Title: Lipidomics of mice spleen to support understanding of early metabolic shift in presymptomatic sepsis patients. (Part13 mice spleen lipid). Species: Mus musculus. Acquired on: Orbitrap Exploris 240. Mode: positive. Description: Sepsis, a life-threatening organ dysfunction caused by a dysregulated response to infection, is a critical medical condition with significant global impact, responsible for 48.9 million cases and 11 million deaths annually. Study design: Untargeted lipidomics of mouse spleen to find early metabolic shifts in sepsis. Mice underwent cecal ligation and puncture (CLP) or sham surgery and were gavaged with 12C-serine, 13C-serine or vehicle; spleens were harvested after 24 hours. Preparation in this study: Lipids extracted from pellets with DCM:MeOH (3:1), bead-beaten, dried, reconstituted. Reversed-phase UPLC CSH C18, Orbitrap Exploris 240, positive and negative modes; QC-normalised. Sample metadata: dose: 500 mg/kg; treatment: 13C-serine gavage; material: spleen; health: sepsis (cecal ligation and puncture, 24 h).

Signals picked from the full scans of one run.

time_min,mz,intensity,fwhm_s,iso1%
13.44,819.191,7.7e5,3,52
13.44,672.589,6.3e5,5,-
13.44,953.303,6.2e5,3,83
13.44,1055.385,5.1e5,4,-
13.44,672.222,5.0e5,3,-
13.44,930.271,4.1e5,3,-
13.45,774.637,4.3e6,8,47
13.45,866.664,3.6e6,5,52
13.45,644.562,3.4e6,4,49
13.45,970.296,1.4e6,3,60
13.45,1078.602,4.8e5,5,-
13.45,1031.766,4.2e5,6,-
13.45,891.211,4.1e5,3,-
13.46,1134.787,5.3e5,3,82
13.46,911.679,4.1e5,3,-
13.47,288.922,4.0e5,9,-
13.47,702.215,3.5e5,14,-
13.48,670.577,2.3e6,4,45
13.48,675.533,1.5e6,4,46
13.48,691.507,9.3e5,4,-
13.48,653.551,7.5e5,3,-
13.48,930.690,4.7e5,3,-
13.48,728.265,4.1e5,4,-
13.49,1176.291,2.1e6,5,-
13.49,1178.294,1.7e6,5,61
13.49,877.160,1.1e6,3,87
13.49,1140.211,9.0e5,3,-
13.49,1141.200,9.0e5,4,90
13.49,622.614,8.2e5,8,43
13.49,985.371,6.2e5,3,-
13.49,1155.182,6.1e5,5,-
13.49,1054.311,5.1e5,3,-
13.49,985.343,4.7e5,5,-
13.49,1148.449,4.5e5,4,-
13.49,1090.411,4.1e5,4,-
13.49,580.567,3.8e5,3,-
13.50,1119.223,2.1e6,4,87
13.50,1118.223,1.8e6,5,-
13.50,1163.285,1.8e6,5,-
13.50,1085.346,1.3e6,3,86
13.50,1084.346,1.2e6,3,-
13.50,1011.251,1.2e6,5,-
13.50,1175.283,1.0e6,5,-
13.50,1010.250,8.9e5,3,-
13.50,1156.184,8.0e5,4,85
13.50,1174.286,8.0e5,5,-
13.50,950.202,7.9e5,5,82
13.50,1025.262,7.4e5,3,-
13.50,718.611,5.4e5,6,41
13.50,704.558,4.3e5,3,-
13.50,1345.240,4.1e5,8,-
13.52,850.669,3.2e6,7,67
13.52,848.272,2.3e6,7,-
13.52,850.272,1.3e6,7,-
13.52,802.248,6.3e5,3,-
13.52,803.250,5.7e5,3,62
13.52,808.607,3.7e5,4,-
13.52,1271.239,3.5e5,6,-
13.53,824.653,4.1e6,6,53
13.53,782.606,3.1e6,5,49
13.53,998.292,2.1e6,5,95
13.53,548.504,1.5e6,6,41
13.53,1284.275,8.8e5,6,118
13.53,1222.248,6.7e5,4,106
13.53,1103.195,5.0e5,6,-
13.53,1201.174,4.5e5,3,-
13.53,1347.237,3.5e5,7,-
13.54,862.287,4.1e6,3,81
13.54,817.193,4.0e6,3,-
13.54,980.333,3.9e6,3,84
13.54,818.194,3.4e6,3,83
13.54,945.199,2.3e6,3,80
13.54,930.223,1.5e6,3,88
13.54,929.221,1.3e6,3,-
13.54,950.286,7.0e5,3,-
13.54,1237.263,6.9e5,20,100
13.54,1225.246,6.7e5,20,-
13.54,1342.334,4.5e5,6,96
13.54,1340.335,4.5e5,5,-
13.54,1299.342,4.4e5,4,-
13.54,1256.280,3.9e5,11,-
13.54,1451.157,3.8e5,3,-
13.54,624.556,3.5e5,3,-
13.54,964.781,3.5e5,7,59
13.54,1192.238,3.5e5,4,93
13.55,1253.282,2.8e6,37,-
13.55,686.573,1.1e6,3,63
13.55,662.572,9.9e5,4,-
13.55,691.529,8.4e5,3,-
13.55,667.528,8.0e5,3,-
13.55,1444.253,6.7e5,3,72
13.55,796.664,5.9e5,3,-
13.55,683.500,3.8e5,3,-
13.56,709.515,1.1e6,21,-
13.56,1116.313,1.0e6,3,69
13.56,752.559,9.9e5,5,-
13.56,1386.193,7.9e5,3,132
13.56,685.436,7.7e5,20,61
13.56,951.287,7.6e5,4,-
13.56,707.501,6.2e5,3,-
13.56,1446.159,5.4e5,7,139
13.56,1346.238,5.3e5,7,-
13.56,794.643,4.9e5,3,-
13.57,1008.360,3.7e6,3,93
13.57,1059.256,3.2e6,6,89
13.57,1058.255,2.8e6,6,-
13.57,908.280,2.2e6,3,72
13.57,890.232,2.2e6,3,67
13.57,993.330,1.1e6,3,-
13.57,610.184,4.7e5,10,-
13.58,967.448,2.5e6,3,-
13.58,990.240,2.4e6,3,-
13.58,889.232,2.0e6,3,-
13.58,967.422,1.9e6,3,-
13.58,878.160,1.0e6,3,-
13.58,756.590,7.2e5,3,-
13.58,828.691,6.8e5,3,-
13.59,876.684,2.7e6,5,65
13.60,826.668,2.3e6,5,58
13.60,225.043,1.7e6,5,-
13.60,1370.363,1.3e6,5,-
13.60,445.120,1.1e6,5,-
13.60,308.026,1.0e6,4,-
13.60,836.166,9.5e5,4,-
13.61,1111.286,4.5e6,3,-
13.61,1187.352,3.3e6,5,-
13.61,1147.543,3.3e6,3,-
13.61,268.978,3.1e6,4,-
13.61,806.605,2.9e6,5,56
13.61,1373.363,2.6e6,3,73
13.61,1131.305,2.5e6,3,83
13.61,285.010,2.5e6,4,-
13.61,800.652,2.4e6,12,56
13.61,360.028,2.1e6,3,-
13.61,1371.361,2.1e6,3,85
13.61,972.734,1.9e6,4,-
13.61,286.837,1.9e6,3,-
13.61,815.742,1.4e6,3,-
13.61,815.640,1.4e6,5,-
13.61,287.086,1.4e6,3,-
13.61,286.827,1.3e6,4,-
13.61,287.335,1.3e6,3,-
13.61,266.999,8.8e5,5,-
13.62,1149.192,4.6e6,4,-
13.62,824.614,3.2e6,4,70
13.62,1173.340,2.8e6,3,-
13.62,429.089,2.2e6,3,-
13.62,286.587,2.1e6,3,-
13.62,903.655,1.6e6,5,-
13.62,1172.340,1.6e6,3,-
13.62,361.026,1.2e6,5,-
13.62,426.320,1.1e6,5,-
13.64,1250.284,4.6e6,7,92
13.64,739.550,1.1e6,6,-
13.64,223.064,6.8e5,7,-
13.65,980.333,3.0e6,3,78
13.65,817.194,2.2e6,3,80
13.65,1254.281,2.0e6,15,-
13.65,696.239,1.5e6,3,-
13.65,838.629,8.9e5,3,-
13.66,1120.222,2.1e6,3,-
13.66,1297.345,1.7e6,3,76
13.66,953.302,1.7e6,4,-
13.66,954.300,1.7e6,4,-
13.66,693.565,1.6e6,3,-
13.66,889.232,1.3e6,3,76
13.66,732.589,1.0e6,7,-
13.66,998.290,9.3e5,4,-
13.66,1296.342,9.1e5,5,-
13.66,1122.220,8.4e5,3,-
13.66,820.193,7.6e5,2,-
13.66,1157.182,7.5e5,4,64
13.67,1162.280,2.1e6,5,97
13.67,664.457,1.9e6,56,-
13.67,1178.287,1.8e6,3,62
13.67,1176.290,1.8e6,9,-
13.67,1118.226,1.7e6,4,-
13.67,999.289,1.0e6,3,99
13.67,313.274,8.9e5,5,-
13.67,1175.283,8.5e5,3,-
13.67,1141.208,7.1e5,3,88
13.67,1156.182,6.2e5,3,-
13.67,1117.231,6.2e5,3,-
13.67,678.568,5.9e5,3,-
13.67,371.240,5.0e5,9,-
13.68,651.532,3.0e6,3,46
13.68,646.577,2.7e6,4,45
13.68,629.551,2.0e6,3,45
13.68,667.505,1.2e6,3,44
13.68,1221.043,6.1e5,3,-
13.68,659.484,5.4e5,4,66
13.68,1084.345,5.2e5,3,-
13.68,548.504,5.1e5,16,-
13.69,1132.274,2.6e6,4,98
13.69,709.514,1.1e6,16,-
13.69,852.684,8.0e5,7,59
13.69,1223.251,6.7e5,6,94
13.69,1085.345,6.2e5,3,-
13.70,842.664,4.3e6,6,61
13.70,1186.018,1.3e6,3,88
